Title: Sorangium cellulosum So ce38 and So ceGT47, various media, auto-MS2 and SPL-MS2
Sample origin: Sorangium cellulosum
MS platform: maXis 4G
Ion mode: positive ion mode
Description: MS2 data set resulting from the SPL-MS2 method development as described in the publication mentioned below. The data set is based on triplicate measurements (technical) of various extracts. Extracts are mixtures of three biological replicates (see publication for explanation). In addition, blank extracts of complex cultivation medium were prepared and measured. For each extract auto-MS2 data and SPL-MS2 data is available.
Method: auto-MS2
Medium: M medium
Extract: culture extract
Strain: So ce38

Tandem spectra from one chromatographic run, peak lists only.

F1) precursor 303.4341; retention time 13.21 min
173.1335  100%; 174.1348  45%; 175.1499  76%; 187.1476  49%; 247.1683  48%; 278.2176  63%

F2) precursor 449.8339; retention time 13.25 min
156.1023  11%; 175.1464  21%; 176.1489  7%; 233.1535  6%; 303.2313  100%; 304.2349  36%; 305.2359  7%; 315.1650  6%; 325.2158  6%; 341.1798  13%; 342.1841  7%; 359.1877  7%

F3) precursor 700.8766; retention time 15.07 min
261.2563  4%; 279.2669  7%; 306.2797  9%; 348.2876  5%; 559.5061  100%; 560.5107  35%; 561.5135  10%; 572.5036  10%; 573.5007  5%

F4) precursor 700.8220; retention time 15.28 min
279.2675  6%; 306.2773  7%; 395.2552  5%; 547.5098  5%; 555.4935  5%; 559.5078  100%; 560.5106  35%; 561.5143  11%; 572.4987  5%; 573.5011  7%

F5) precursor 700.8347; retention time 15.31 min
279.2670  8%; 306.2784  10%; 559.5069  100%; 560.5090  41%; 561.5123  11%; 562.5178  5%; 572.5005  5%

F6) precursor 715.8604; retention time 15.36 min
285.2574  9%; 302.2827  9%; 304.2990  34%; 330.2782  8%; 348.2890  29%; 349.2917  14%; 528.5149  9%; 538.4965  27%; 539.4967  9%; 554.4908  16%; 556.5078  52%; 557.5115  20%; 569.5110  15%; 572.5069  28%; 573.5091  16%; 574.5182  100%; 575.5215  58%; 576.5276  18%; 588.5284  18%; 688.5231  8%; 697.5240  9%; 700.5261  9%

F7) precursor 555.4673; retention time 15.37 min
351.2801  7%; 555.4659  100%

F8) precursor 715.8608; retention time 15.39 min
252.2318  10%; 294.2419  8%; 302.2821  13%; 304.3005  36%; 305.3041  9%; 348.2880  26%; 538.4969  30%; 539.5032  10%; 554.4940  11%; 555.4940  9%; 556.5078  59%; 557.5103  28%; 569.5096  11%; 572.5007  29%; 573.5156  11%; 574.5186  100%; 575.5211  50%; 576.5253  16%; 587.5195  16%; 588.5285  8%; 589.5369  8%; 636.5335  8%

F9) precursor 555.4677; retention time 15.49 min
351.2785  2%; 352.2800  1%; 555.4659  100%

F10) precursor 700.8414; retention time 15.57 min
279.2666  14%; 306.2775  9%; 438.2975  7%; 559.5069  100%; 560.5110  37%; 561.5137  13%; 573.4999  6%; 574.5201  4%; 593.4916  4%

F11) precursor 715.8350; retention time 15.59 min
252.2305  14%; 285.2555  9%; 287.2739  25%; 304.2996  45%; 305.3003  11%; 330.2813  9%; 348.2883  35%; 349.2935  16%; 538.4962  27%; 554.4929  10%; 556.5078  49%; 557.5112  22%; 558.5190  9%; 569.5114  16%; 572.5046  18%; 573.5085  20%; 574.5173  100%; 575.5214  39%; 576.5287  11%; 587.5195  22%; 588.5274  18%; 654.4768  11%

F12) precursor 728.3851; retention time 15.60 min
266.2473  10%; 285.2570  30%; 287.2751  8%; 302.2848  10%; 304.2989  11%; 305.3015  8%; 344.2902  8%; 362.3043  27%; 363.3090  8%; 364.3193  11%; 550.4968  13%; 551.4990  12%; 552.5115  8%; 568.5077  39%; 569.5106  17%; 570.5236  33%; 571.5253  18%; 586.5188  100%; 587.5212  32%; 588.5326  99%; 589.5334  42%; 590.5497  10%

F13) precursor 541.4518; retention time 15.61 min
541.4510  100%

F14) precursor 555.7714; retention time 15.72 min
205.1922  6%; 351.2792  100%; 352.2836  27%; 353.2871  5%; 547.5054  6%

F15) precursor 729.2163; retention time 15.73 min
266.2468  13%; 285.2578  15%; 292.2631  14%; 302.2844  14%; 304.2993  27%; 362.3045  27%; 364.3206  8%; 442.2685  7%; 550.4958  7%; 552.5142  16%; 553.5155  7%; 555.4680  6%; 561.5266  6%; 568.5065  12%; 569.5103  13%; 570.5224  44%; 571.5250  13%; 586.5173  40%; 587.5207  28%; 588.5327  100%; 589.5360  44%; 590.5374  16%

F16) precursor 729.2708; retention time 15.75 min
266.2473  8%; 285.2575  14%; 287.2714  8%; 292.2628  10%; 302.2838  11%; 304.2996  27%; 362.3040  20%; 364.3207  8%; 550.4951  13%; 552.5111  20%; 553.5167  9%; 559.5070  8%; 568.5067  22%; 569.5098  8%; 570.5226  56%; 571.5267  21%; 586.5160  43%; 587.5207  16%; 588.5331  100%; 589.5372  44%; 590.5421  15%; 711.5365  12%

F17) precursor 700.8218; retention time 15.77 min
279.2680  9%; 306.2786  8%; 395.2541  6%; 438.2929  5%; 559.5070  100%; 560.5089  50%; 561.5107  12%; 562.5139  6%; 572.4966  8%; 574.5095  5%

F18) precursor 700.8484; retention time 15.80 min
191.1800  4%; 269.2830  7%; 279.2674  6%; 306.2778  15%; 348.2900  5%; 559.5071  100%; 560.5120  30%; 561.5142  6%; 572.4993  6%; 574.5079  9%

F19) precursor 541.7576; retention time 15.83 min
199.1234  5%; 200.1318  20%; 205.1960  5%; 337.2629  100%; 338.2656  22%; 339.2689  5%

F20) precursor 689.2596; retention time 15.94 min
239.2355  5%; 245.2259  3%; 306.2765  5%; 307.2798  3%; 313.2721  5%; 353.2646  6%; 355.2726  4%; 356.2692  3%; 357.2034  9%; 359.2435  9%; 359.7451  3%; 360.2421  3%; 361.2412  3%; 383.2582  6%; 405.2174  3%; 426.2971  3%; 479.2483  4%; 547.5076  100%; 548.5111  36%; 549.5135  6%; 636.5320  4%; 683.5419  3%

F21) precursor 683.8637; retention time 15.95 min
231.1429  2%; 350.2585  1%; 353.2657  100%; 354.2688  19%; 355.2726  3%; 357.2022  1%; 383.2549  2%; 547.5076  15%; 548.5101  2%

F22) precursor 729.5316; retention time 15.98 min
266.2457  6%; 285.2575  8%; 292.2633  8%; 304.2990  30%; 305.3022  9%; 344.2946  7%; 362.3049  25%; 363.3078  6%; 552.5126  18%; 553.5153  11%; 568.5071  8%; 569.5081  5%; 570.5229  45%; 571.5262  23%; 572.5320  6%; 586.5177  19%; 587.5201  11%; 588.5331  100%; 589.5361  38%; 590.5410  9%; 668.4963  5%; 711.5420  8%

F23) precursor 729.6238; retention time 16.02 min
266.2460  5%; 285.2580  8%; 287.2733  9%; 292.2625  9%; 302.2844  6%; 304.2990  26%; 305.3034  7%; 344.2937  6%; 362.3049  22%; 363.3094  8%; 364.3201  6%; 552.5128  22%; 553.5159  7%; 568.5059  8%; 570.5230  45%; 571.5255  17%; 572.5292  9%; 586.5175  16%; 587.5215  9%; 588.5334  100%; 589.5356  44%; 590.5399  10%

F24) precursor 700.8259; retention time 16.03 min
279.2681  7%; 304.2983  6%; 306.2769  11%; 395.2535  4%; 557.5091  5%; 559.5076  100%; 560.5100  45%; 561.5114  11%; 570.5244  11%; 573.5041  6%; 574.5157  7%; 575.5201  5%; 588.5321  13%; 589.5377  5%

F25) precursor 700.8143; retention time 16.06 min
279.2681  7%; 306.2776  10%; 533.4882  5%; 559.5060  100%; 560.5103  47%; 561.5161  11%; 562.5129  7%; 572.4996  5%; 574.5131  11%; 688.5263  8%

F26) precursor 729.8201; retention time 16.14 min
266.2484  5%; 287.2727  8%; 292.2637  7%; 304.2995  24%; 305.3026  8%; 344.2935  9%; 362.3054  27%; 363.3090  5%; 552.5135  17%; 553.5169  6%; 568.5074  6%; 569.5074  4%; 570.5238  49%; 571.5254  19%; 572.5316  7%; 586.5170  13%; 587.5192  6%; 588.5341  100%; 589.5358  37%; 590.5422  9%; 668.4980  7%; 711.5398  8%

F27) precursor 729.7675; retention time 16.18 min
266.2472  4%; 285.2579  4%; 287.2719  7%; 292.2624  6%; 304.3001  27%; 305.3038  7%; 344.2926  4%; 362.3044  21%; 363.3081  4%; 524.5194  4%; 552.5121  17%; 553.5141  7%; 570.5236  43%; 571.5255  20%; 572.5305  4%; 586.5167  8%; 587.5209  7%; 588.5337  100%; 589.5368  44%; 590.5408  11%; 711.5385  6%; 712.5442  4%

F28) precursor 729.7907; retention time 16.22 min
266.2478  6%; 285.2566  5%; 287.2732  8%; 292.2637  12%; 304.2994  26%; 305.3016  5%; 344.2948  7%; 362.3049  27%; 363.3085  4%; 524.5179  6%; 552.5125  20%; 553.5156  8%; 568.5060  5%; 570.5225  47%; 571.5264  21%; 586.5168  15%; 587.5222  6%; 588.5336  100%; 589.5373  41%; 590.5412  10%; 668.4996  7%; 711.5401  8%

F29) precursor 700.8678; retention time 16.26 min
245.2299  5%; 279.2678  7%; 287.2723  7%; 302.2806  5%; 306.2794  7%; 348.2896  7%; 395.2547  5%; 559.5074  100%; 560.5102  47%; 561.5153  10%; 572.5042  6%; 574.5154  7%; 575.5228  5%; 636.5287  6%; 667.5308  5%; 688.5251  6%

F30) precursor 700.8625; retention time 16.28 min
279.2681  9%; 306.2783  9%; 395.2528  6%; 554.4951  4%; 557.5084  4%; 559.5066  100%; 560.5119  40%; 561.5140  10%; 562.5208  5%; 572.5052  4%; 574.5151  11%; 636.5260  9%; 660.5330  5%; 688.5250  7%

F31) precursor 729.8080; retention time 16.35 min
266.2479  4%; 287.2719  7%; 292.2636  6%; 304.2995  28%; 305.3037  6%; 344.2937  8%; 362.3044  21%; 363.3085  7%; 524.5158  5%; 552.5131  21%; 553.5151  8%; 568.5075  5%; 570.5231  51%; 571.5266  16%; 572.5327  6%; 586.5164  11%; 587.5233  4%; 588.5334  100%; 589.5367  39%; 590.5406  9%; 668.4998  6%; 711.5441  6%

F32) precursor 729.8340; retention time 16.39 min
266.2474  9%; 285.2578  4%; 287.2732  6%; 292.2641  8%; 304.2991  30%; 305.3029  9%; 344.2943  5%; 362.3048  20%; 363.3083  5%; 552.5118  22%; 553.5163  6%; 568.5084  4%; 570.5229  42%; 571.5263  19%; 572.5313  5%; 586.5166  7%; 587.5180  7%; 588.5339  100%; 589.5372  41%; 590.5416  10%; 668.4984  5%; 711.5390  6%

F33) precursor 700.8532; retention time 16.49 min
279.2656  4%; 304.2992  6%; 306.2804  8%; 321.2770  6%; 556.5101  6%; 559.5072  100%; 560.5098  37%; 561.5146  9%; 572.4997  9%; 573.5105  5%; 574.5167  8%; 575.2980  6%; 575.5228  6%; 636.5281  7%; 660.5286  10%

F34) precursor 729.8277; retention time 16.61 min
266.2470  7%; 285.2564  5%; 287.2734  5%; 292.2633  6%; 304.2991  31%; 305.3031  7%; 344.2935  7%; 362.3054  21%; 363.3081  5%; 552.5129  26%; 553.5162  9%; 568.5063  7%; 570.5235  54%; 571.5260  19%; 572.5286  7%; 586.5172  9%; 587.5201  7%; 588.5340  100%; 589.5375  52%; 590.5413  10%; 668.4974  5%; 711.5414  7%

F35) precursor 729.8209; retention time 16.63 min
266.2474  9%; 287.2732  5%; 292.2624  6%; 304.2996  32%; 305.3013  5%; 344.2942  7%; 362.3055  28%; 552.5133  17%; 553.5162  10%; 559.5065  5%; 568.5070  5%; 570.5237  46%; 571.5269  24%; 572.5308  7%; 586.5159  14%; 587.5224  8%; 588.5340  100%; 589.5374  41%; 590.5433  9%; 650.4905  5%; 668.5005  5%; 711.5409  5%

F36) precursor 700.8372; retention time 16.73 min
261.2607  4%; 306.2787  13%; 554.4909  6%; 559.5067  100%; 560.5113  39%; 561.5137  15%; 572.5018  6%; 574.5190  9%; 575.5207  4%

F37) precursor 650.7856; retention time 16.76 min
173.0100  2%; 211.2433  2%; 268.2632  9%; 310.1594  3%; 311.1666  3%; 313.1676  20%; 314.1668  4%; 315.1638  9%; 383.2546  5%; 509.4920  100%; 510.4955  49%; 511.4996  10%

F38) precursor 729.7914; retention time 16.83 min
266.2455  7%; 287.2735  9%; 292.2635  8%; 304.2997  30%; 305.3036  7%; 344.2947  5%; 362.3041  20%; 552.5119  21%; 553.5150  8%; 568.5069  8%; 569.5095  4%; 570.5226  50%; 571.5246  20%; 572.5300  5%; 586.5176  12%; 587.5219  7%; 588.5336  100%; 589.5359  43%; 590.5413  8%; 650.5046  5%; 668.4983  4%; 711.5443  7%

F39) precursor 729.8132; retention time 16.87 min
266.2490  7%; 287.2733  7%; 292.2633  8%; 304.2996  33%; 305.3022  9%; 344.2943  8%; 362.2464  5%; 362.3042  23%; 363.3071  6%; 552.5118  21%; 553.5146  9%; 568.5078  5%; 570.5217  59%; 571.5250  22%; 586.5169  11%; 587.5228  5%; 588.5327  100%; 589.5361  42%; 590.5430  10%; 650.5084  5%; 668.4993  6%; 711.5408  6%

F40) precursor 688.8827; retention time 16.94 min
263.2350  5%; 306.2795  10%; 395.2539  4%; 547.5062  100%; 548.5114  34%; 549.5121  11%

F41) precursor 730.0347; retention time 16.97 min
266.2466  7%; 287.2730  8%; 292.2629  9%; 304.2989  28%; 305.3017  10%; 344.2960  8%; 345.2940  7%; 362.3045  31%; 363.3083  6%; 552.5128  18%; 553.5157  8%; 570.5222  53%; 571.5249  19%; 572.5305  7%; 586.5175  15%; 587.5186  6%; 588.5334  100%; 589.5364  42%; 590.5410  7%; 668.4952  7%; 711.5428  8%; 712.5475  6%

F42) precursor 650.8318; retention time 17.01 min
211.2423  2%; 225.2203  3%; 243.2321  2%; 267.2674  3%; 268.2639  10%; 309.2787  8%; 383.2553  4%; 509.4915  100%; 510.4943  40%; 511.4966  3%; 512.5019  3%; 636.5283  2%

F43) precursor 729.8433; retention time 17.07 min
287.2728  6%; 292.2627  7%; 304.2997  30%; 305.3022  8%; 344.2940  5%; 362.3049  20%; 363.3081  8%; 524.5164  5%; 552.5118  19%; 553.5152  10%; 568.5059  7%; 570.5233  53%; 571.5250  20%; 572.5276  5%; 586.5154  10%; 587.5209  5%; 588.5341  100%; 589.5359  36%; 590.5404  7%; 660.5285  4%; 668.4998  5%; 711.5396  6%

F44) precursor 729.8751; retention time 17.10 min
266.2484  6%; 287.2734  5%; 292.2618  6%; 304.2996  33%; 305.3028  5%; 344.2944  5%; 362.3039  22%; 363.3073  5%; 552.5118  17%; 553.5146  9%; 559.5087  5%; 568.5090  5%; 570.5221  33%; 571.5251  18%; 572.5305  5%; 586.5159  7%; 587.5228  4%; 588.5332  100%; 589.5368  40%; 590.5409  6%; 668.4996  5%; 711.5411  5%

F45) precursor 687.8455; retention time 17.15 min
245.2274  5%; 249.2548  6%; 306.2793  8%; 395.2544  11%; 547.5062  100%; 548.5104  33%; 549.5133  8%; 643.5036  6%

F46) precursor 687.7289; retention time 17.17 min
173.0217  4%; 249.2589  4%; 305.2844  6%; 306.2771  8%; 307.2980  4%; 395.2571  12%; 547.5070  100%; 548.5106  38%; 549.5106  9%; 636.5305  7%; 643.5012  4%; 650.5077  6%; 660.5303  7%

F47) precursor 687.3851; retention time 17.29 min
249.2539  5%; 279.2699  10%; 305.2829  18%; 306.2822  16%; 307.3000  8%; 395.2530  19%; 396.2560  7%; 426.2939  7%; 545.5256  6%; 547.5066  100%; 548.5082  33%; 549.5168  9%; 643.5014  13%

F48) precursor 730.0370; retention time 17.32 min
266.2461  5%; 287.2725  6%; 292.2639  7%; 302.2827  4%; 304.2990  25%; 305.3008  6%; 344.2933  8%; 362.3042  17%; 363.3074  5%; 552.5132  18%; 553.5125  6%; 554.5195  5%; 559.5071  6%; 568.5087  5%; 570.5224  41%; 571.5255  17%; 586.5178  7%; 588.5331  100%; 589.5372  42%; 590.5418  11%; 668.4980  5%; 711.5399  6%

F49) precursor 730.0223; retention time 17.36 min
266.2473  5%; 285.2551  4%; 287.2718  6%; 292.2632  6%; 304.2988  21%; 305.3044  5%; 344.2929  5%; 362.3050  19%; 363.3066  5%; 552.5108  19%; 553.5153  5%; 559.5070  5%; 570.5225  39%; 571.5251  15%; 572.5300  5%; 586.5187  9%; 587.5197  5%; 588.5319  100%; 589.5363  43%; 590.5424  10%; 650.5012  5%; 668.4967  5%

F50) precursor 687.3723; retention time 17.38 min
173.0214  8%; 180.0423  5%; 249.2575  9%; 263.2350  4%; 279.2663  10%; 305.2834  14%; 306.2791  7%; 307.2974  7%; 395.2541  24%; 396.2585  6%; 545.5275  4%; 547.5073  100%; 548.5092  40%; 549.5133  9%; 643.5044  10%; 644.5124  6%

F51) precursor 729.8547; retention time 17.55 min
266.2463  6%; 287.2728  8%; 292.2643  7%; 304.2989  28%; 305.3027  6%; 344.2949  8%; 362.3043  25%; 363.3084  7%; 524.5172  6%; 552.5106  22%; 553.5137  13%; 559.5063  7%; 570.5222  48%; 571.5249  25%; 572.5317  5%; 586.5137  9%; 587.5202  7%; 588.5334  100%; 589.5363  41%; 590.5394  13%; 650.5095  8%; 711.5418  5%

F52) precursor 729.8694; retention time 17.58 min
266.2439  4%; 285.2571  6%; 287.2726  9%; 292.2628  4%; 304.2997  26%; 305.3028  6%; 344.2936  6%; 362.3042  20%; 552.5132  16%; 553.5154  11%; 559.5101  7%; 561.5219  4%; 570.5228  41%; 571.5263  18%; 572.5317  4%; 586.5150  6%; 587.5176  4%; 588.5329  100%; 589.5366  41%; 590.5410  10%; 668.4996  6%; 711.5413  5%

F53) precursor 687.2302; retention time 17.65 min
173.0219  7%; 249.2619  7%; 279.2677  13%; 305.2840  17%; 307.2823  5%; 395.2545  40%; 396.2614  13%; 547.5065  100%; 548.5091  44%; 549.5109  11%; 643.5046  16%; 644.5057  10%; 650.5096  12%; 651.5211  10%; 660.5320  10%

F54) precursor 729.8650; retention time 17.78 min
266.2468  8%; 287.2729  13%; 292.2628  4%; 304.2993  27%; 305.3025  8%; 344.2934  5%; 362.3050  19%; 363.3088  6%; 524.5194  5%; 552.5125  21%; 553.5158  8%; 559.5038  4%; 570.5228  41%; 571.5267  18%; 572.5316  5%; 586.5162  7%; 588.5338  100%; 589.5355  35%; 590.5409  8%; 650.5047  7%; 668.4987  6%; 711.5410  6%

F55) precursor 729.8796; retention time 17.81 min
266.2469  5%; 287.2740  9%; 292.2624  9%; 304.2989  35%; 305.3021  9%; 344.2958  6%; 362.3057  15%; 363.3079  4%; 552.5103  17%; 553.5152  9%; 559.5070  7%; 570.5220  56%; 571.5261  15%; 572.5328  4%; 586.5145  6%; 588.5334  100%; 589.5366  38%; 590.5406  11%; 650.5039  5%; 668.4989  5%; 711.5421  7%; 712.5497  5%

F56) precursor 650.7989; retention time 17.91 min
211.2423  2%; 243.2307  2%; 268.2635  11%; 285.2772  2%; 383.2511  4%; 426.2979  2%; 509.4923  100%; 510.4951  35%; 511.4986  7%; 512.5021  2%; 636.5298  2%; 637.5355  2%

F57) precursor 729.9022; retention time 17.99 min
266.2458  5%; 285.2563  5%; 287.2730  13%; 292.2623  10%; 304.2996  42%; 305.3029  10%; 344.2946  7%; 362.3053  17%; 363.3094  8%; 442.2683  6%; 552.5128  27%; 553.5132  10%; 559.5048  9%; 570.5237  51%; 571.5259  21%; 572.5316  7%; 586.5161  7%; 588.5336  100%; 589.5357  42%; 590.5431  9%; 591.5455  6%; 711.5387  5%

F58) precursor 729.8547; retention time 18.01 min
266.2482  8%; 287.2746  13%; 292.2632  7%; 304.2993  36%; 305.3054  6%; 344.2948  8%; 362.3050  26%; 363.3067  7%; 524.5197  4%; 552.5107  21%; 553.5145  10%; 559.5078  10%; 570.5226  48%; 571.5264  22%; 572.5340  8%; 588.5325  100%; 589.5361  46%; 590.5431  14%; 668.5031  5%; 669.5033  4%; 711.5436  6%; 712.5387  4%

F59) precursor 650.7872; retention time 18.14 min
225.2226  2%; 268.2641  11%; 283.2583  3%; 383.2564  6%; 383.3283  3%; 509.4919  100%; 510.4945  36%; 511.4973  6%; 605.4910  2%

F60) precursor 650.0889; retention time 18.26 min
173.0212  3%; 211.2430  4%; 268.2609  7%; 269.2836  8%; 279.2687  7%; 283.2657  3%; 285.2767  4%; 383.2526  4%; 395.2547  4%; 509.4915  100%; 510.4946  30%; 511.4995  9%; 605.4869  11%; 606.4956  9%; 648.5298  6%

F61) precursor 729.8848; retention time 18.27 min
266.2461  6%; 287.2737  10%; 292.2629  11%; 304.2992  34%; 305.3025  8%; 308.2569  7%; 344.2924  6%; 362.3043  21%; 363.3077  8%; 552.5124  18%; 553.5165  11%; 559.5065  10%; 570.5231  40%; 571.5242  18%; 572.5339  10%; 586.5168  10%; 588.5338  100%; 589.5345  35%; 590.5458  15%; 591.5466  7%; 668.4991  7%; 711.5406  10%

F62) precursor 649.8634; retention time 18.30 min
268.2643  9%; 269.2832  12%; 279.2695  6%; 280.2666  3%; 283.2659  4%; 285.2781  6%; 383.2536  8%; 395.2560  6%; 426.2984  4%; 427.2969  3%; 509.4917  100%; 510.4954  33%; 511.4997  3%; 605.4894  22%; 606.4952  5%; 607.4926  4%

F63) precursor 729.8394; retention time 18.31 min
266.2470  8%; 287.2737  16%; 292.2645  12%; 304.2991  40%; 305.3014  11%; 308.2565  8%; 362.3045  31%; 363.3078  11%; 364.3193  7%; 552.5126  21%; 553.5159  10%; 559.5071  16%; 560.5071  9%; 561.5212  7%; 570.5234  65%; 571.5256  20%; 572.5316  11%; 586.5146  12%; 588.5338  100%; 589.5356  44%; 590.5443  19%; 711.5416  7%
